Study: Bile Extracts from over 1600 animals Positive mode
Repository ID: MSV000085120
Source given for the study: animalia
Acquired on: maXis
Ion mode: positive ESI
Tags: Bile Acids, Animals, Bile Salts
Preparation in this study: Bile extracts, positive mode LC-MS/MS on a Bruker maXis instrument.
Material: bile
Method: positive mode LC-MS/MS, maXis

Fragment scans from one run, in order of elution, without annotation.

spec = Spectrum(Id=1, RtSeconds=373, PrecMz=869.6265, peak_mz=np.array([255.209,273.220,415.320,416.326,433.331,434.335,435.333,437.301,438.307,439.347,453.298,455.310,456.316,457.321]), intensity=np.array([24,78,74,38,119,66,22,128,43,35,22,1000,266,49]))

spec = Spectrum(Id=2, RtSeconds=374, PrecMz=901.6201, peak_mz=np.array([255.210,273.221,274.224,415.318,433.330,434.333,447.308,455.312,456.315,457.318,469.291,470.294,471.298,471.340]), intensity=np.array([23,77,19,63,129,36,27,579,158,27,1000,291,63,37]))

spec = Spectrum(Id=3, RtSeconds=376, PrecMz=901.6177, peak_mz=np.array([255.210,273.222,415.317,429.295,430.327,433.329,434.331,455.311,456.314,467.326,469.291,470.296,471.340,497.360]), intensity=np.array([59,172,150,77,100,320,67,457,84,38,1000,277,156,36]))

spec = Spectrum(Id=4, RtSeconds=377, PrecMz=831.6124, peak_mz=np.array([184.072,377.299,399.285,400.287,401.292,417.294,418.302,452.311,453.302,454.302,455.311,456.314,457.320,496.342]), intensity=np.array([38,27,902,254,40,65,23,53,67,28,1000,313,58,24]))

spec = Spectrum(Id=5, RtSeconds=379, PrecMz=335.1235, peak_mz=np.array([109.100,121.115,126.133,134.086,151.106,152.046,159.118,161.135,162.135,167.984,171.038,171.120,249.072,335.120]), intensity=np.array([57,81,66,76,85,64,88,69,58,63,58,62,78,1000]))

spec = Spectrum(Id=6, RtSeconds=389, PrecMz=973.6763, peak_mz=np.array([177.163,187.146,189.162,203.180,405.314,423.323,424.327,425.334,441.333,451.318,452.321,469.329,470.331,487.340]), intensity=np.array([77,73,110,96,147,1000,297,99,98,555,177,636,219,156]))

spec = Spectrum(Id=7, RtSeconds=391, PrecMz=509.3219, peak_mz=np.array([109.079,153.094,161.132,163.145,175.150,184.075,189.156,201.163,255.208,455.262,467.323,506.341,507.343,509.323]), intensity=np.array([85,79,72,100,102,98,87,92,80,83,75,154,768,1000]))

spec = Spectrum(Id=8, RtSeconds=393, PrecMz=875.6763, peak_mz=np.array([273.222,433.330,437.339,441.333,442.337,443.346,455.164,455.311,456.315,457.316,496.332]), intensity=np.array([13,20,14,199,72,46,13,1000,310,63,10]))

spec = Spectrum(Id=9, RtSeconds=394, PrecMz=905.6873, peak_mz=np.array([255.210,256.214,273.220,274.224,357.276,397.305,415.319,416.322,431.314,433.329,434.334,435.335,455.312,456.310]), intensity=np.array([111,31,380,72,42,20,384,122,19,1000,282,47,98,23]))

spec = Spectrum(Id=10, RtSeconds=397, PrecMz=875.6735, peak_mz=np.array([273.220,415.322,433.330,437.344,439.315,441.238,441.328,442.335,443.346,444.352,455.311,456.314,457.322]), intensity=np.array([16,11,25,11,12,10,105,36,71,31,1000,278,61]))

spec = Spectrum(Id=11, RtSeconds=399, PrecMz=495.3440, peak_mz=np.array([109.100,135.120,159.118,161.132,165.093,175.150,255.210,367.331,397.307,455.313,456.307,477.324,493.331,495.345]), intensity=np.array([57,56,48,65,59,69,112,50,93,386,104,93,184,1000]))

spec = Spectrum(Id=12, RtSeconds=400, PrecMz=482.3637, peak_mz=np.array([131.088,145.099,147.118,173.135,175.150,187.146,189.161,201.165,215.182,262.101,464.348,479.335,480.359,482.364]), intensity=np.array([150,153,216,170,204,297,180,409,192,149,529,220,201,1000]))

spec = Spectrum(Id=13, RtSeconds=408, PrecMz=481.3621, peak_mz=np.array([161.134,165.090,177.019,187.150,189.165,195.030,203.178,215.179,233.082,263.089,341.104,385.228,479.351,481.360]), intensity=np.array([67,125,66,58,116,137,78,87,78,76,97,71,265,1000]))

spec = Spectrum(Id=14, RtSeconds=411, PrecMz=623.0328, peak_mz=np.array([147.045,289.944,331.951,393.971,413.974,415.974,455.981,475.990,477.990,540.006,541.011,558.016,619.438,623.032]), intensity=np.array([85,108,104,252,175,104,294,201,473,1000,146,318,91,925]))

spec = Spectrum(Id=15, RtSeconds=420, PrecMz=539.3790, peak_mz=np.array([187.148,189.162,213.155,237.180,278.247,479.347,480.356,481.355,482.323,482.364,495.352,499.325,499.368,537.348]), intensity=np.array([302,274,323,278,354,1000,364,656,321,549,289,471,472,758]))

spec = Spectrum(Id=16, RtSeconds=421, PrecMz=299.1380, peak_mz=np.array([230.093,231.107,237.105,238.113,239.109,243.117,245.116,247.143,251.119,252.125,253.113,256.260,257.266,265.108]), intensity=np.array([120,54,99,149,53,69,172,48,145,1000,130,592,127,52]))

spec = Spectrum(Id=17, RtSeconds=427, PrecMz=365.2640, peak_mz=np.array([123.081,131.085,135.119,149.136,157.102,185.134,195.027,211.149,213.163,215.178,254.206,255.208,337.212,365.261]), intensity=np.array([71,124,57,85,57,59,77,83,91,66,77,62,65,1000]))

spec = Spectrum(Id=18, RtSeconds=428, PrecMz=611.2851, peak_mz=np.array([221.116,494.271,503.248,504.239,521.261,523.253,538.260,539.270,567.185,567.298,568.292,608.511,609.421,611.282]), intensity=np.array([73,70,243,95,107,94,272,225,76,414,159,88,141,1000]))

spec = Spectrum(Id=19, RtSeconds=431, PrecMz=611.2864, peak_mz=np.array([503.240,505.225,521.255,538.250,539.264,540.259,547.232,565.241,566.247,567.293,568.300,569.302,608.487,611.284]), intensity=np.array([184,74,101,39,199,60,57,422,142,697,223,53,46,1000]))

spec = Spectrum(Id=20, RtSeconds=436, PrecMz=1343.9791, peak_mz=np.array([461.303,463.316,464.319,465.326,481.171,481.326,482.330,483.333,504.341,505.299,505.345,903.589,903.656,904.642]), intensity=np.array([40,872,257,49,23,1000,296,67,117,20,30,26,58,31]))

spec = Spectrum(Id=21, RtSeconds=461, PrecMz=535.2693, peak_mz=np.array([434.230,463.284,464.283,476.261,477.246,477.329,493.329,494.332,506.227,507.260,508.289,520.242,533.359,535.269]), intensity=np.array([18,55,22,70,26,17,32,22,20,46,28,23,17,1000]))

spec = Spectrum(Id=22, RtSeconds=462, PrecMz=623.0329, peak_mz=np.array([125.994,289.949,331.945,351.955,393.968,413.974,415.970,455.981,475.996,477.990,540.009,541.014,558.012,623.030]), intensity=np.array([93,94,133,131,265,204,155,215,184,491,1000,121,295,908]))

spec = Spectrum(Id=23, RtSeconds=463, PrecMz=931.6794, peak_mz=np.array([184.073,475.319,476.318,477.208,477.331,478.334,479.338,480.348,481.326,493.328,495.340,496.348,497.355,518.357]), intensity=np.array([15,85,30,21,1000,355,88,17,18,38,248,53,16,51]))

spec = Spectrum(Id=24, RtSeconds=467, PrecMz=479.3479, peak_mz=np.array([105.068,126.043,133.104,149.133,189.117,193.080,262.099,435.326,439.319,457.297,461.328,477.342,477.385,479.350]), intensity=np.array([66,70,65,92,88,70,66,107,216,70,116,540,811,1000]))

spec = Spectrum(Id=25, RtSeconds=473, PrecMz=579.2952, peak_mz=np.array([477.262,478.245,489.255,491.238,509.281,533.261,534.257,535.264,537.287,550.256,551.207,551.261,553.285,579.295]), intensity=np.array([80,53,74,50,69,50,140,64,71,401,69,216,90,1000]))

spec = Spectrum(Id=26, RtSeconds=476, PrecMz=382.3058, peak_mz=np.array([95.085,131.992,145.105,161.134,184.072,187.008,187.146,227.174,253.196,264.219,264.281,382.308]), intensity=np.array([38,37,41,36,159,39,73,43,53,46,63,1000]))

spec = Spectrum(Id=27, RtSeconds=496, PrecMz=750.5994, peak_mz=np.array([184.073,185.076,186.076,189.014,301.140,302.143,360.313,413.263,414.266,415.269,454.291]), intensity=np.array([465,55,10,30,161,26,11,1000,236,40,14]))

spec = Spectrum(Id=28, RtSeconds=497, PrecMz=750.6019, peak_mz=np.array([125.000,171.006,184.073,185.077,186.074,189.014,301.091,301.139,302.143,360.321,413.154,413.264,414.267,415.265]), intensity=np.array([23,24,898,89,20,51,21,184,24,17,18,1000,268,43]))

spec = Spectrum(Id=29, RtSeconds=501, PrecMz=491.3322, peak_mz=np.array([107.072,109.100,134.094,137.135,150.134,182.148,262.187,267.089,285.147,294.161,379.208,380.214,489.320,491.332]), intensity=np.array([59,42,90,45,44,43,61,84,62,48,456,212,73,1000]))

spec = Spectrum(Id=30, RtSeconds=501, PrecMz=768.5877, peak_mz=np.array([125.000,146.983,184.073,185.077,226.948,563.531,564.549,585.517,709.513,710.513,711.525,765.501,766.556,768.589]), intensity=np.array([55,256,1000,45,38,100,38,46,235,108,29,31,31,108]))
